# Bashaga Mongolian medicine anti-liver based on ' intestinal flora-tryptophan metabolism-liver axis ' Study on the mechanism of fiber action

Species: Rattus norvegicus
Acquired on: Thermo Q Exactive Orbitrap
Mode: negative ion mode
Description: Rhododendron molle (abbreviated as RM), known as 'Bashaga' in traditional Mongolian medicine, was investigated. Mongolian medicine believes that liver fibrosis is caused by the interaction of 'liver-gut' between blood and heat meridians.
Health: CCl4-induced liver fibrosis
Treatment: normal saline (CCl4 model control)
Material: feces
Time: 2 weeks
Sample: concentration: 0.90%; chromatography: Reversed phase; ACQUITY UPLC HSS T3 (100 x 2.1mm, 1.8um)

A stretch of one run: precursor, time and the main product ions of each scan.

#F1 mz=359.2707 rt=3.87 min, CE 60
masses = { 95.049,79.956,93.033,81.033,62.060,61.987 };
heights = { 100.0,76.4,74.4,25.4,18.3,16.0 };

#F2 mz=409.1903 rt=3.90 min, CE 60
masses = { 80.964,79.956,61.987,96.959,106.901,279.342,241.952 };
heights = { 100.0,30.1,9.1,4.0,2.2,2.2,2.0 };

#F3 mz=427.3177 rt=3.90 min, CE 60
masses = { 61.987,96.959,127.838,338.111,165.008 };
heights = { 100.0,35.3,24.3,22.2,19.8 };

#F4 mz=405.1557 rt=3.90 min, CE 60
masses = { 150.031,59.012,123.044,151.039,165.054,123.008,61.987,80.964,149.023,134.036,79.956,121.028,95.049,332.302,380.403,96.959,180.928 };
heights = { 100.0,53.9,33.3,30.9,27.8,27.6,17.6,9.6,9.1,8.1,7.7,6.8,5.1,4.9,4.7,4.2,4.0 };

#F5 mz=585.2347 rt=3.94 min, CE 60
masses = { 61.987,96.959,135.044,79.956,260.085,137.022,478.952,109.027,134.124 };
heights = { 100.0,36.5,30.9,24.8,21.2,20.3,20.1,18.1,17.2 };

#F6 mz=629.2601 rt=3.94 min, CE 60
masses = { 175.039,147.044,176.047,174.031,145.028,173.023,416.705,136.851,399.363 };
heights = { 100.0,39.8,24.4,14.5,8.0,7.4,7.1,5.9,5.8 };

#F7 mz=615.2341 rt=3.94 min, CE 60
masses = { 61.987,227.022,161.024,382.742,109.977 };
heights = { 100.0,89.6,31.6,27.7,22.3 };

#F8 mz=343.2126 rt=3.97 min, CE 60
masses = { 92.342,61.987,134.321,198.305,204.367,145.561,167.825,71.400,114.702,62.305,80.964,73.177,71.383,50.848 };
heights = { 100.0,68.8,63.0,60.9,57.6,56.8,56.3,54.0,52.5,49.4,48.8,48.7,47.2,46.0 };

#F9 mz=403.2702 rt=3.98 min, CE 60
masses = { 96.959,59.012,79.956,400.370,313.157,345.173,129.871,121.147,61.987,94.102,129.077,53.921 };
heights = { 100.0,41.9,32.6,23.8,23.4,21.0,20.2,19.2,19.2,19.2,19.0,15.2 };

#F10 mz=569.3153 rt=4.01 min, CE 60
masses = { 96.959,79.956,95.951,61.987,535.603,80.964,304.755,151.931,324.032,334.040,162.010,163.878 };
heights = { 100.0,38.1,31.5,24.7,7.1,7.0,7.0,6.9,6.8,6.4,5.9,5.4 };

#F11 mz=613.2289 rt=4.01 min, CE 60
masses = { 123.007,452.109,528.392,107.049,159.046,521.003 };
heights = { 100.0,78.8,75.8,72.9,71.8,71.2 };

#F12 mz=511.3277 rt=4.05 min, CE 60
masses = { 96.959,61.987,80.964,388.179,79.956,182.080,250.813,310.292,73.041,116.001,56.898 };
heights = { 100.0,47.3,39.3,39.0,37.2,28.8,27.9,25.3,24.4,23.1,19.2 };

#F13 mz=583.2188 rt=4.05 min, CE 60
masses = { 96.959,61.987,79.956,163.039,135.045,175.038,109.029,80.964,151.003,348.673,184.088,107.113,147.045,253.732 };
heights = { 100.0,42.4,32.0,28.2,24.1,22.9,22.2,21.0,20.4,18.6,18.1,17.2,16.4,15.9 };

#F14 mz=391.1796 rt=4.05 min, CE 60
masses = { 80.964,79.956,78.958,63.961,306.018,222.147,325.901 };
heights = { 100.0,42.9,4.3,3.8,3.3,3.2,3.0 };

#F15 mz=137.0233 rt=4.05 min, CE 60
masses = { 93.033,65.038,94.036,92.341 };
heights = { 100.0,10.6,4.3,1.5 };

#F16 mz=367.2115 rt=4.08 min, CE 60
masses = { 141.091,79.956,58.039,53.024 };
heights = { 100.0,84.3,75.6,71.5 };

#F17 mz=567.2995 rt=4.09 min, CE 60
masses = { 79.956,95.951,96.959,61.987,397.884,516.324,61.089 };
heights = { 100.0,83.8,65.7,15.8,7.8,7.1,6.5 };

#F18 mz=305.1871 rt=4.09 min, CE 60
masses = { 59.012,79.956,58.984,209.266,98.987 };
heights = { 100.0,28.5,18.2,16.5,14.7 };

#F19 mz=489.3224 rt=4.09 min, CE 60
masses = { 61.987,100.036,210.069,74.040 };
heights = { 100.0,78.1,77.1,62.9 };

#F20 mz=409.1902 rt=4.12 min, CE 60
masses = { 80.964,79.956,96.959,61.987,403.120,209.214,375.226,308.747,197.027,52.038,61.936 };
heights = { 100.0,38.7,28.2,2.9,2.1,1.9,1.8,1.7,1.7,1.5,1.4 };

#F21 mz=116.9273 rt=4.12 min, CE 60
masses = { 99.924,116.927,100.925,92.344,72.516,110.391,55.362,83.546 };
heights = { 100.0,12.3,10.0,4.4,1.1,1.1,1.1,1.0 };

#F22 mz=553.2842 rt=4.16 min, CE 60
masses = { 96.959,79.956,95.951,61.987,80.964,132.856,59.012,73.011 };
heights = { 100.0,47.4,32.1,5.8,5.2,3.1,2.8,2.1 };

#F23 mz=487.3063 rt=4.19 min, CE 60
masses = { 96.959,61.987,67.080,328.990,224.006 };
heights = { 100.0,16.8,10.6,9.8,8.9 };

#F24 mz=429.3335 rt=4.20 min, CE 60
masses = { 96.959,79.956,107.985,264.159,397.347,61.987,75.003,355.825,118.857,80.964,73.876 };
heights = { 100.0,54.3,46.6,45.0,44.2,43.5,43.4,42.5,42.3,40.3,37.3 };

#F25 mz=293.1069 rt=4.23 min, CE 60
masses = { 96.959,79.956,136.994,216.793,84.976,83.043,286.321 };
heights = { 100.0,21.4,3.7,3.6,3.3,3.3,3.3 };

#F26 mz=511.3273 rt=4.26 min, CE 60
masses = { 61.987,398.128,79.956,96.959,99.097,84.077,61.055 };
heights = { 100.0,58.2,56.6,56.4,45.6,42.3,37.4 };

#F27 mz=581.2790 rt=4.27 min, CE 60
masses = { 96.959,79.956,61.987,95.951,72.041,545.531,360.071,309.681,265.919,172.092,63.046 };
heights = { 100.0,49.2,11.5,8.0,6.4,5.9,5.7,5.6,5.4,5.0,4.8 };

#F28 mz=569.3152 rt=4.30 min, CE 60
masses = { 96.959,61.987,79.956,99.092 };
heights = { 100.0,17.3,14.6,3.7 };

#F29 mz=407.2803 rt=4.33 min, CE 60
masses = { 80.964,407.282,79.956,96.958,243.068,54.068,55.037 };
heights = { 100.0,49.0,21.3,12.9,10.5,7.9,6.8 };

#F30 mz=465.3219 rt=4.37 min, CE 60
masses = { 61.987,96.959,361.400,220.744,79.956,180.063,446.671,458.743,455.695,286.270,383.402 };
heights = { 100.0,96.6,27.2,25.7,25.4,25.3,25.1,24.2,23.3,22.3,21.2 };

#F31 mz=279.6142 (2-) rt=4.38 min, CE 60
masses = { 96.959,79.956,126.904,92.340,80.964,521.019,311.443,121.074,322.326,218.278,104.173,106.979,209.977,128.672,53.406,56.036 };
heights = { 100.0,58.9,35.2,14.6,7.9,5.7,4.7,3.9,3.9,3.9,3.8,3.7,3.7,3.3,3.3,3.1 };

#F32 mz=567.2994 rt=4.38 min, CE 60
masses = { 96.959,79.956,95.951,61.987,441.541,214.811,347.704,83.063,64.928 };
heights = { 100.0,55.6,36.9,32.7,10.3,9.2,8.9,7.8,7.2 };

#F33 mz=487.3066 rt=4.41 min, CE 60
masses = { 96.959,61.987,214.034,179.015,177.225,89.012 };
heights = { 100.0,21.9,19.4,19.3,17.2,15.7 };

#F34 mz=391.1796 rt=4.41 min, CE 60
masses = { 80.964,79.956,78.958,61.987,219.272,60.938,89.993 };
heights = { 100.0,49.8,14.8,8.0,4.7,3.8,3.4 };

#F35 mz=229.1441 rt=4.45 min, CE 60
masses = { 92.343,211.134,94.387,109.203,82.680,100.699,216.523,132.546,143.501,90.714,117.755,77.314,58.934 };
heights = { 100.0,65.2,50.1,48.2,48.2,47.4,45.5,43.0,42.2,40.7,40.1,38.5,35.4 };

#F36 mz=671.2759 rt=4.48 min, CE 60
masses = { 80.964,391.361,594.465,432.448,369.902,568.818,246.132,277.296,79.956 };
heights = { 100.0,9.6,9.6,9.0,8.9,8.6,8.5,7.9,7.4 };

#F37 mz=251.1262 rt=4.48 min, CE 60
masses = { 183.139,155.107,63.991,62.030 };
heights = { 100.0,26.3,15.1,15.0 };

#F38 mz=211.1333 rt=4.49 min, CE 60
masses = { 61.987,92.342,91.531,87.432,102.752,82.518,78.427 };
heights = { 100.0,83.1,64.5,52.3,50.0,47.5,44.0 };

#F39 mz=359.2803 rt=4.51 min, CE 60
masses = { 304.065,61.987,261.809,151.175,264.237,81.102 };
heights = { 100.0,86.7,78.6,78.3,75.9,74.7 };

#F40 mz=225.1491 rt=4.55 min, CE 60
masses = { 61.987,104.927,126.903,87.924,143.864,225.150,103.919,93.078 };
heights = { 100.0,54.3,31.3,28.8,6.6,5.4,4.9,4.5 };

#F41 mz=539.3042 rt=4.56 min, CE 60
masses = { 79.956,96.959,61.987,95.951,113.029 };
heights = { 100.0,92.3,19.9,13.0,8.4 };

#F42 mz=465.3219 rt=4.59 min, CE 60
masses = { 96.958,79.956,61.987,185.025,275.797,91.049 };
heights = { 100.0,82.9,58.1,53.1,52.1,45.1 };

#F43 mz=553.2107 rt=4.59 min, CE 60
masses = { 96.959,61.987,79.956,95.951,129.123,55.057,54.030 };
heights = { 100.0,43.0,27.9,8.5,4.8,4.6,4.6 };

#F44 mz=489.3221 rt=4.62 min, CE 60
masses = { 83.049,402.366,98.060,269.311,70.042,353.129,66.968 };
heights = { 100.0,68.3,67.3,61.9,61.4,61.2,55.0 };

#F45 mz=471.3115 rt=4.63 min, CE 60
masses = { 96.959,454.870,431.781,90.981,79.956,80.897,181.843,58.011 };
heights = { 100.0,8.8,7.4,7.3,7.1,7.0,6.9,5.9 };

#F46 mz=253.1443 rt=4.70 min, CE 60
masses = { 92.340,94.362,92.345,58.591,129.153,122.480,181.700,54.843,198.305,84.282,64.202 };
heights = { 100.0,58.9,56.5,52.9,50.6,48.2,47.8,47.4,46.8,45.5,39.5 };

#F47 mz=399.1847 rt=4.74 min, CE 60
masses = { 79.956,95.951,399.185,376.458,359.830,225.066,60.081 };
heights = { 100.0,28.2,7.9,5.8,5.2,5.0,3.9 };

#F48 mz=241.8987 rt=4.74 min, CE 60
masses = { 103.919,61.987,104.919 };
heights = { 100.0,18.6,1.3 };

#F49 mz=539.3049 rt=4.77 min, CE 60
masses = { 96.959,79.956,372.698,280.335 };
heights = { 100.0,24.5,6.5,6.4 };

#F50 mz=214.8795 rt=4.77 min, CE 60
masses = { 122.893,61.987,144.008,123.893,186.898,103.919 };
heights = { 100.0,57.1,4.8,1.8,1.3,1.3 };

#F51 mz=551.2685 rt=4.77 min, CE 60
masses = { 79.956,96.959,95.951,83.049,163.006,545.977,521.005,61.987,522.780,80.964,95.978,94.127,88.860 };
heights = { 100.0,61.8,37.6,15.5,10.1,6.0,5.1,4.8,4.5,4.0,4.0,3.9,3.7 };

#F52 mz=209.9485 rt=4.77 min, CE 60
masses = { 61.987,96.959,127.508,73.681,121.973,57.768,54.850,73.580,52.812 };
heights = { 100.0,28.5,6.1,6.1,5.9,5.0,4.8,4.5,4.2 };

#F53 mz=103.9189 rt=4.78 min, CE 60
masses = { 103.919,87.924,74.258,84.815,67.150,96.463,74.982,61.652,95.800,51.786,52.121 };
heights = { 100.0,75.0,12.5,11.6,10.9,10.3,10.1,9.9,9.9,9.8,9.1 };

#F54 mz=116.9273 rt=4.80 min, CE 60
masses = { 99.924,116.927,100.925,58.011 };
heights = { 100.0,16.6,9.4,1.4 };

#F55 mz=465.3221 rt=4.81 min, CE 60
masses = { 61.987,92.054,79.956,67.064 };
heights = { 100.0,72.9,69.5,59.9 };

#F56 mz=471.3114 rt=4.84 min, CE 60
masses = { 96.959,79.956,61.987,89.975,157.909,314.260 };
heights = { 100.0,10.0,6.7,6.0,6.0,5.2 };

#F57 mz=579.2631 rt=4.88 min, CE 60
masses = { 79.956,96.959,83.049,571.401,538.010,279.272,95.951,143.969,387.292,156.086,80.085,61.084 };
heights = { 100.0,67.1,22.6,19.3,17.4,16.8,16.6,13.8,13.7,13.4,12.8,11.4 };

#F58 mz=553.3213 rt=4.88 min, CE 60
masses = { 79.956,96.959,95.951,416.799,103.889 };
heights = { 100.0,58.3,10.0,5.0,4.4 };

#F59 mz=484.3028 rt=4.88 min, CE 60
masses = { 61.987 };
heights = { 100.0 };

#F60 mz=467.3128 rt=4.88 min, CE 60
masses = { 57.033,58.028,96.958,184.143,164.059,91.083,252.130 };
heights = { 100.0,84.0,77.0,52.6,52.3,47.0,44.0 };

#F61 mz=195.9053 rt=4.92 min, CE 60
masses = { 103.919,61.987,160.841,104.919 };
heights = { 100.0,19.0,4.9,1.8 };

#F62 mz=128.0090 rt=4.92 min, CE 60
masses = { 91.643,81.205,50.620 };
heights = { 100.0,92.3,88.9 };

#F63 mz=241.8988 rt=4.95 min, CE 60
masses = { 103.919,61.987,92.340,104.919 };
heights = { 100.0,20.5,1.3,1.3 };

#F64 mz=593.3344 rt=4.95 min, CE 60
masses = { 134.096,59.012,199.866,411.245,128.905,304.936,183.122,537.821,121.099 };
heights = { 100.0,81.6,62.9,50.3,49.9,49.2,49.0,47.9,42.6 };

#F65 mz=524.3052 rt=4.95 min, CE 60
masses = { 78.958,96.958,61.987,355.065,136.074,330.156,50.932 };
heights = { 100.0,86.5,56.6,49.1,47.1,45.2,36.0 };

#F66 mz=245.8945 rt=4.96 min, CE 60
masses = { 61.987,92.345,200.592,59.256,82.105,137.627,79.777,123.166,113.201,56.242 };
heights = { 100.0,3.1,3.0,2.9,2.7,2.7,2.3,2.2,2.2,2.1 };

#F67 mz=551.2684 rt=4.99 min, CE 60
masses = { 96.959,79.956,141.086,95.951,351.877,315.320,274.196,325.761 };
heights = { 100.0,39.9,20.0,18.9,18.6,17.2,16.5,16.2 };

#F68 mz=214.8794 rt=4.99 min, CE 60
masses = { 122.893,61.987,144.008,123.894 };
heights = { 100.0,57.5,4.3,1.7 };

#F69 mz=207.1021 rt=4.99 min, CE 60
masses = { 61.987,149.060,177.055,81.033,65.038,103.919 };
heights = { 100.0,34.4,26.5,7.9,7.4,7.0 };

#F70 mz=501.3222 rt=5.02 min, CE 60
masses = { 92.343,111.702,190.566,96.959,102.335,231.656,55.826,73.266,83.692,70.564,87.377,53.204,62.080 };
heights = { 100.0,91.4,90.4,81.2,80.8,79.4,78.5,77.4,74.0,72.8,71.3,66.9,65.8 };

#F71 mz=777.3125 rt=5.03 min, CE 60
masses = { 151.003,109.029,124.863,110.057 };
heights = { 100.0,19.7,17.9,15.7 };

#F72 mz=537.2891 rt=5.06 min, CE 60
masses = { 96.959,79.956,95.951,362.952,132.992 };
heights = { 100.0,40.6,7.3,7.3,6.3 };

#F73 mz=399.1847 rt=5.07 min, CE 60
masses = { 79.956,80.964,96.959,95.951,144.912,380.266,380.318,156.946,151.139 };
heights = { 100.0,11.9,9.7,7.8,7.1,7.0,6.6,6.4,5.9 };

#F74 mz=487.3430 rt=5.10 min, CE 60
masses = { 487.341,267.041,157.179,377.186,70.881,62.952 };
heights = { 100.0,72.8,69.1,61.8,58.4,50.2 };
